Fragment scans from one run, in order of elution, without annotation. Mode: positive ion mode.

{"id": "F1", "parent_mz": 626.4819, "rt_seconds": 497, "peaks": [[80.946,20],[108.086,27],[140.080,27],[159.087,23],[177.165,23],[297.276,21],[309.278,21],[311.225,20],[624.919,23],[626.485,100]]}

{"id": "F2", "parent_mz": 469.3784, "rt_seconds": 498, "peaks": [[140.073,18],[168.043,18],[173.022,19],[189.005,18],[311.288,17],[347.343,16],[353.252,16],[381.341,20],[431.209,17],[469.383,100]]}

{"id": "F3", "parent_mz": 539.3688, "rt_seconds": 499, "peaks": [[102.067,17],[166.088,24],[184.889,32],[223.126,22],[225.144,18],[348.152,18],[530.271,19],[536.239,20],[537.415,27],[539.372,100]]}

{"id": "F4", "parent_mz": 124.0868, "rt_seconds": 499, "peaks": [[123.113,5],[123.968,23],[124.042,25],[124.088,100],[124.145,5]]}

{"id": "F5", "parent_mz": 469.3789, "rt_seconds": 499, "peaks": [[85.115,15],[169.083,17],[253.075,17],[281.144,17],[283.148,18],[310.843,18],[341.265,19],[454.357,19],[467.391,15],[469.376,100]]}

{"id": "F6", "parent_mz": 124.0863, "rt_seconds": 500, "peaks": [[102.511,16],[124.088,100]]}

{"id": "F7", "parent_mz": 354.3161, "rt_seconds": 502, "peaks": [[135.118,38],[147.085,46],[181.199,39],[237.108,43],[313.294,100],[331.300,54],[331.348,47],[332.317,60],[333.309,40],[354.318,79]]}

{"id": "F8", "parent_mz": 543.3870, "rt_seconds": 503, "peaks": [[223.890,30],[258.135,23],[341.237,27],[355.223,20],[388.248,26],[411.283,40],[415.207,23],[427.909,20],[540.408,26],[543.394,100]]}

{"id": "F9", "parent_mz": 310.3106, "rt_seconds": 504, "peaks": [[101.063,9],[151.039,8],[154.101,7],[182.991,7],[196.136,8],[267.003,10],[275.156,7],[289.110,7],[289.272,9],[310.310,100]]}

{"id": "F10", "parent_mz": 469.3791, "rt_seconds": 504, "peaks": [[149.052,38],[151.198,30],[151.942,27],[184.891,25],[187.092,31],[354.800,24],[367.181,24],[431.379,22],[439.851,25],[469.378,100]]}

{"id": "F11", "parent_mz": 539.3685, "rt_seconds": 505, "peaks": [[117.055,31],[177.115,24],[298.130,24],[370.277,37],[483.380,27],[494.400,25],[494.431,25],[496.134,24],[537.372,25],[539.370,100]]}

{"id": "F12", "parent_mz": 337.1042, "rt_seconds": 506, "peaks": [[87.043,18],[93.079,22],[151.102,24],[184.884,17],[319.287,18],[334.181,18],[335.221,14],[335.305,17],[335.334,15],[337.103,100]]}

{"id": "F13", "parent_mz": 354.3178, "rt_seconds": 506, "peaks": [[90.974,29],[93.035,37],[99.061,76],[101.041,35],[117.072,39],[155.065,36],[177.115,44],[313.294,42],[331.302,100],[354.315,63]]}

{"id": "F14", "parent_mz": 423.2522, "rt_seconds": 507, "peaks": [[199.025,67],[241.120,66],[281.106,100],[284.290,68],[297.132,87],[341.193,66],[377.217,91],[395.233,82],[395.323,67],[400.229,79]]}

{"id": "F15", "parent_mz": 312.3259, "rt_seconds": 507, "peaks": [[83.097,22],[101.061,16],[116.106,14],[140.000,16],[151.108,13],[158.966,13],[182.903,23],[270.281,16],[276.203,16],[312.329,100]]}

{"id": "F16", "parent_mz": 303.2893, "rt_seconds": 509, "peaks": [[95.085,19],[97.064,11],[139.110,13],[151.149,12],[201.185,12],[203.098,14],[229.234,14],[268.988,12],[285.280,100],[286.278,35]]}

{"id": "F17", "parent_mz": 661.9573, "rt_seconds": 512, "peaks": [[135.044,68],[135.097,41],[144.082,35],[181.036,37],[197.226,35],[238.125,35],[342.193,35],[367.317,100],[659.495,83],[661.948,40]]}

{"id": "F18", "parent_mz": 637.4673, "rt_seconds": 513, "peaks": [[83.092,45],[127.149,57],[133.117,41],[144.077,40],[177.147,40],[355.255,61],[613.325,44],[631.421,54],[631.939,55],[637.464,100]]}

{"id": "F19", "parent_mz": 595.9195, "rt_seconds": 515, "peaks": [[133.086,41],[293.279,35],[314.262,34],[400.314,33],[461.265,42],[587.402,32],[587.907,31],[588.415,44],[593.439,30],[595.922,100]]}

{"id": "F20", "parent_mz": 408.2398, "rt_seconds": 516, "peaks": [[170.993,30],[174.988,25],[182.057,19],[189.004,29],[365.203,21],[367.208,36],[368.220,20],[385.225,100],[386.232,25],[388.221,23]]}

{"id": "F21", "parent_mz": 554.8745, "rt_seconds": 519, "peaks": [[90.066,66],[109.072,50],[133.090,50],[146.941,58],[210.117,61],[302.187,59],[355.257,53],[511.721,51],[519.268,50],[554.875,100]]}

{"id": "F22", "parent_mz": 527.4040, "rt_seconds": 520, "peaks": [[89.058,55],[122.969,55],[177.113,77],[276.156,62],[284.179,66],[284.836,54],[336.250,59],[395.220,61],[521.358,72],[521.860,100]]}

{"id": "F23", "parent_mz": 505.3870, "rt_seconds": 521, "peaks": [[133.087,59],[167.047,57],[168.041,62],[254.147,61],[272.810,54],[273.128,66],[373.220,100],[496.882,57],[499.349,62],[503.325,64]]}

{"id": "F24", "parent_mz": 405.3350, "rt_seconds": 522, "peaks": [[151.090,16],[155.980,18],[161.968,11],[307.180,11],[310.271,11],[326.833,17],[344.809,15],[361.334,13],[403.171,21],[405.335,100]]}

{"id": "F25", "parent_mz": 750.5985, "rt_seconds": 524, "peaks": [[140.066,19],[212.987,18],[273.132,22],[280.148,20],[358.272,18],[413.267,100],[414.268,27],[495.301,18],[746.564,20],[748.575,19]]}

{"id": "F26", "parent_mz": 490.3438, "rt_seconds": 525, "peaks": [[217.792,23],[249.066,34],[305.130,31],[361.191,100],[362.191,33],[378.818,33],[417.256,28],[473.316,65],[486.803,25],[488.365,42]]}

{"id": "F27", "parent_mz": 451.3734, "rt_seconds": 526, "peaks": [[184.892,25],[215.011,21],[267.208,21],[284.822,21],[301.192,21],[365.872,31],[367.211,21],[383.140,21],[388.251,32],[451.375,100]]}

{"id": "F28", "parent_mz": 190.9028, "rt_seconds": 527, "peaks": [[131.950,64],[158.989,100],[169.955,50]]}

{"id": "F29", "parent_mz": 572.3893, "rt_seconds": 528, "peaks": [[110.106,18],[184.900,16],[248.131,19],[266.138,18],[282.850,19],[367.021,17],[406.187,19],[424.974,20],[523.967,15],[572.395,100]]}

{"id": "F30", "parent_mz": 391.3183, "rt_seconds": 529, "peaks": [[148.853,17],[149.022,31],[167.039,19],[222.859,18],[229.198,18],[255.218,16],[296.128,19],[348.315,19],[389.259,21],[391.318,100]]}

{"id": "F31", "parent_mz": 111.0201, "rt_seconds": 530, "peaks": [[97.011,100],[98.009,60],[101.011,51],[109.017,71]]}

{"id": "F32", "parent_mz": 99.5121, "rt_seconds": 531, "peaks": [[99.510,100]]}

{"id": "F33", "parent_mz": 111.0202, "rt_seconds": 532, "peaks": [[83.997,58],[88.002,50],[88.999,46],[98.005,54],[100.015,100],[100.957,50],[101.011,59],[106.015,89],[107.016,56],[109.018,46]]}

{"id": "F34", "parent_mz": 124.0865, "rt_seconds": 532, "peaks": [[97.004,16],[124.088,100]]}

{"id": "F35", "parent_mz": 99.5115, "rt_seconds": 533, "peaks": [[97.029,74],[98.006,100]]}

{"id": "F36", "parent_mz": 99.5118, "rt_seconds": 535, "peaks": [[88.720,10],[89.292,8],[97.011,10],[97.123,15],[98.007,37],[99.512,100]]}

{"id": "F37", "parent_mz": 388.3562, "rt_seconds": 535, "peaks": [[105.069,42],[107.964,34],[122.098,53],[184.888,26],[187.036,36],[195.960,32],[259.075,27],[317.335,30],[365.814,28],[388.358,100]]}

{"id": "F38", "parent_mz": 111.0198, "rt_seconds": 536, "peaks": [[79.001,43],[88.004,42],[93.000,45],[97.010,45],[98.006,41],[100.014,74],[101.013,43],[106.016,100],[107.010,45],[109.019,84]]}

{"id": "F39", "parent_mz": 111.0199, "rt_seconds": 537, "peaks": [[88.006,93],[97.011,35],[98.948,41],[100.014,100],[100.959,33],[102.958,23],[106.017,60],[109.017,39],[109.047,24]]}

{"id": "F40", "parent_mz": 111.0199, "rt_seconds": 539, "peaks": [[78.995,47],[84.943,28],[93.045,51],[97.010,95],[98.009,56],[100.013,94],[101.014,53],[106.015,51],[106.997,43],[109.017,100]]}

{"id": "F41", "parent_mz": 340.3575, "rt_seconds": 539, "peaks": [[97.104,67],[178.098,51],[225.207,50],[228.188,49],[270.082,67],[276.150,50],[277.109,72],[299.161,57],[338.121,58],[340.361,100]]}

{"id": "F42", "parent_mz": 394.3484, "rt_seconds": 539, "peaks": [[111.074,19],[128.955,22],[282.225,15],[322.253,33],[323.260,24],[332.986,15],[355.243,19],[376.358,18],[391.215,16],[394.345,100]]}

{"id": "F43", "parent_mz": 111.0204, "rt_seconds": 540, "peaks": [[89.001,37],[93.049,37],[97.008,83],[98.011,45],[99.013,39],[100.011,100],[101.007,45],[106.012,34],[109.019,40],[111.018,94]]}

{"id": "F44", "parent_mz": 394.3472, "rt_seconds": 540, "peaks": [[123.946,24],[133.078,24],[168.038,25],[180.879,23],[226.954,29],[231.274,28],[302.837,23],[309.820,34],[371.897,27],[394.348,100]]}

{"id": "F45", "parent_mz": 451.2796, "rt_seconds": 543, "peaks": [[90.976,53],[172.045,51],[195.104,53],[195.126,58],[259.100,62],[405.256,73],[405.337,56],[408.252,52],[428.264,100],[449.361,66]]}

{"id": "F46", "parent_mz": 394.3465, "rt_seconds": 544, "peaks": [[90.979,22],[151.093,17],[158.965,17],[176.985,18],[256.267,15],[322.250,32],[345.826,18],[353.808,16],[354.370,18],[394.343,100]]}

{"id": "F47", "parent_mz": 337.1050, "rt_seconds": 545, "peaks": [[89.061,31],[98.097,36],[118.059,30],[158.996,30],[190.903,41],[199.003,43],[260.889,37],[293.197,30],[335.148,31],[337.103,100]]}

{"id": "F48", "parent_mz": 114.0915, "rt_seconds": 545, "peaks": [[82.536,42],[86.094,19],[88.666,4],[96.308,46],[114.091,100]]}

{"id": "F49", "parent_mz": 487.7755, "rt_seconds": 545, "peaks": [[90.976,94],[188.928,84],[211.048,100],[303.834,84],[303.990,97],[306.174,81],[351.133,91],[352.811,84],[426.816,90],[485.333,88]]}

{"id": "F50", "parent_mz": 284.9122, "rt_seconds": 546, "peaks": [[80.948,56],[135.095,39],[148.963,50],[148.980,53],[218.915,52],[220.868,100],[235.898,45],[243.134,50],[243.890,46],[279.909,63]]}

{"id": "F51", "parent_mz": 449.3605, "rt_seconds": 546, "peaks": [[169.037,25],[187.031,25],[226.956,33],[265.197,25],[368.676,23],[402.809,30],[416.346,23],[433.388,26],[447.325,39],[449.362,100]]}

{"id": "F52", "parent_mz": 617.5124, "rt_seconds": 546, "peaks": [[120.987,60],[139.066,53],[195.093,56],[216.922,99],[239.081,52],[257.899,53],[322.292,69],[328.773,52],[338.095,51],[615.449,100]]}

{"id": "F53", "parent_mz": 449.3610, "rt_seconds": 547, "peaks": [[80.953,24],[89.059,19],[149.030,16],[251.052,18],[277.105,17],[383.297,16],[419.329,16],[429.387,16],[447.295,20],[449.359,100]]}

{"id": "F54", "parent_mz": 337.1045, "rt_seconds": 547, "peaks": [[89.061,19],[116.971,19],[151.017,19],[179.126,26],[206.973,22],[250.011,18],[297.142,19],[303.301,18],[335.202,29],[337.104,100]]}

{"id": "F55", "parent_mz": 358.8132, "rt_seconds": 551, "peaks": [[147.810,47],[151.066,46],[154.085,46],[184.892,47],[190.902,100],[213.060,51],[256.171,42],[340.126,50],[357.140,41],[357.219,91]]}

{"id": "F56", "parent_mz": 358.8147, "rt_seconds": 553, "peaks": [[147.081,67],[148.938,45],[190.906,100],[191.904,48],[277.936,44],[295.140,44],[327.688,48],[329.205,47],[357.204,45],[357.277,45]]}

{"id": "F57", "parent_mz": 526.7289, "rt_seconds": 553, "peaks": [[190.901,100],[190.961,40],[192.908,40],[233.908,39],[279.227,44],[290.859,39],[342.764,38],[350.038,44],[388.846,50],[524.417,45]]}

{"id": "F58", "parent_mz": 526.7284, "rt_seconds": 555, "peaks": [[162.905,31],[175.971,42],[184.889,30],[190.902,100],[263.229,35],[288.954,31],[321.792,34],[385.240,31],[414.259,31],[524.827,41]]}

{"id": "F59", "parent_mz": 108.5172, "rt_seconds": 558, "peaks": [[98.015,48],[99.510,100],[108.516,16]]}

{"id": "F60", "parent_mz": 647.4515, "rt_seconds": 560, "peaks": [[157.104,43],[166.126,44],[264.172,50],[291.217,41],[389.251,63],[480.369,51],[583.895,40],[605.869,43],[628.771,50],[647.443,100]]}

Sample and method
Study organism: Homo sapiens
MS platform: maXis
Material: personal beauty product
Method: UPLC-Q-TOF maXis positive mode
Data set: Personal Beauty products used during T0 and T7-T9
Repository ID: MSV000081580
